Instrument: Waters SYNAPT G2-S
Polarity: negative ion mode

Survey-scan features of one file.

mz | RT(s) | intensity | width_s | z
835.529 | 765 | 5.9e2 | 9 | 1
235.101 | 765 | 5.8e2 | 9 | -
351.221 | 765 | 5.6e2 | 6 | -
100.926 | 765 | 5.2e2 | 6 | -
238.912 | 765 | 4.4e2 | 6 | -
339.184 | 765 | 4.4e2 | 6 | -
275.168 | 765 | 4.0e2 | 11 | -
929.576 | 766 | 5.5e2 | 9 | -
277.148 | 766 | 4.1e2 | 10 | -
812.415 | 767 | 7.0e2 | 26 | 1
335.296 | 769 | 1.0e3 | 5 | -
359.152 | 770 | 2.8e3 | 5 | -
427.215 | 771 | 2.3e3 | 5 | -
355.284 | 772 | 5.8e2 | 5 | -
341.003 | 773 | 6.2e2 | 36 | -
325.309 | 773 | 4.6e2 | 5 | -
585.328 | 774 | 7.9e2 | 8 | 1
923.544 | 774 | 4.2e2 | 18 | -
1001.485 | 776 | 1.6e3 | 8 | -
713.488 | 777 | 4.1e2 | 10 | -
255.234 | 778 | 7.8e2 | 7 | -
607.292 | 779 | 2.6e3 | 5 | 1
255.232 | 779 | 1.5e3 | 8 | -
225.150 | 779 | 4.4e2 | 6 | -
1025.475 | 781 | 5.0e2 | 7 | -
365.342 | 783 | 1.3e3 | 7 | 1
327.289 | 783 | 9.6e2 | 3 | -
938.580 | 784 | 4.8e2 | 8 | -
339.326 | 787 | 8.1e2 | 8 | -
297.280 | 791 | 5.3e2 | 4 | -
605.404 | 792 | 1.2e3 | 5 | -
790.535 | 793 | 5.5e2 | 11 | -
838.422 | 795 | 6.8e2 | 15 | -
160.937 | 795 | 6.0e2 | 5 | -
863.432 | 796 | 1.7e3 | 18 | -
763.421 | 796 | 7.5e2 | 7 | 1
605.372 | 796 | 4.2e2 | 4 | -
867.509 | 796 | 4.1e2 | 25 | -
149.995 | 801 | 8.2e2 | 4 | -
138.961 | 802 | 6.1e2 | 4 | -
97.934 | 803 | 3.3e3 | 6 | -
139.929 | 803 | 2.9e3 | 5 | -
948.555 | 803 | 1.4e3 | 11 | 1
938.574 | 803 | 1.3e3 | 8 | 1
876.555 | 803 | 5.5e2 | 10 | -
98.935 | 803 | 5.1e2 | 4 | -
221.085 | 803 | 4.8e2 | 4 | -
277.148 | 804 | 4.4e3 | 4 | -
311.168 | 804 | 4.1e3 | 6 | -
323.190 | 804 | 4.0e3 | 5 | -
1000.480 | 804 | 3.7e3 | 6 | 1
321.210 | 804 | 3.6e3 | 6 | -
339.184 | 804 | 3.2e3 | 4 | -
161.914 | 804 | 3.0e3 | 4 | -
890.458 | 804 | 2.8e3 | 7 | 1
297.153 | 804 | 2.7e3 | 5 | -
812.415 | 804 | 2.7e3 | 6 | 1
277.184 | 804 | 2.7e3 | 6 | -
397.225 | 804 | 2.6e3 | 6 | -
351.220 | 804 | 2.4e3 | 5 | -
381.231 | 804 | 2.4e3 | 5 | -
860.419 | 804 | 2.3e3 | 8 | 1
325.183 | 804 | 2.2e3 | 7 | -
115.921 | 804 | 1.9e3 | 4 | -
1023.482 | 804 | 1.8e3 | 5 | -
1048.483 | 804 | 1.6e3 | 4 | 1
467.317 | 804 | 1.6e3 | 7 | -
988.457 | 804 | 1.3e3 | 5 | 1
367.216 | 804 | 1.3e3 | 7 | -
395.247 | 804 | 1.3e3 | 5 | -
303.199 | 804 | 1.2e3 | 7 | -
994.472 | 804 | 1.1e3 | 6 | -
471.265 | 804 | 1.1e3 | 4 | -
463.288 | 804 | 1.0e3 | 5 | -
1038.497 | 804 | 9.7e2 | 5 | 1
283.110 | 804 | 9.4e2 | 5 | -
479.320 | 804 | 9.0e2 | 7 | -
339.199 | 804 | 9.0e2 | 8 | -
916.467 | 804 | 7.9e2 | 8 | -
477.305 | 804 | 7.3e2 | 6 | -
834.419 | 804 | 7.2e2 | 4 | -
542.276 | 804 | 6.2e2 | 6 | -
902.561 | 804 | 6.2e2 | 11 | -
626.214 | 805 | 3.9e3 | 4 | 1
291.200 | 805 | 3.8e3 | 6 | 1
275.168 | 805 | 3.7e3 | 4 | 1
608.265 | 805 | 3.3e3 | 5 | 1
114.934 | 805 | 3.2e3 | 5 | -
514.281 | 805 | 3.1e3 | 4 | 1
118.927 | 805 | 2.4e3 | 6 | -
884.414 | 805 | 1.8e3 | 5 | 1
132.900 | 805 | 1.7e3 | 4 | -
598.187 | 805 | 1.2e3 | 5 | -
100.926 | 805 | 1.2e3 | 4 | -
1022.485 | 805 | 1.2e3 | 7 | -
576.201 | 805 | 1.1e3 | 4 | -
622.207 | 805 | 7.0e2 | 5 | -
848.411 | 805 | 6.0e2 | 6 | -
762.255 | 805 | 5.4e2 | 5 | -
812.505 | 805 | 4.8e2 | 12 | -
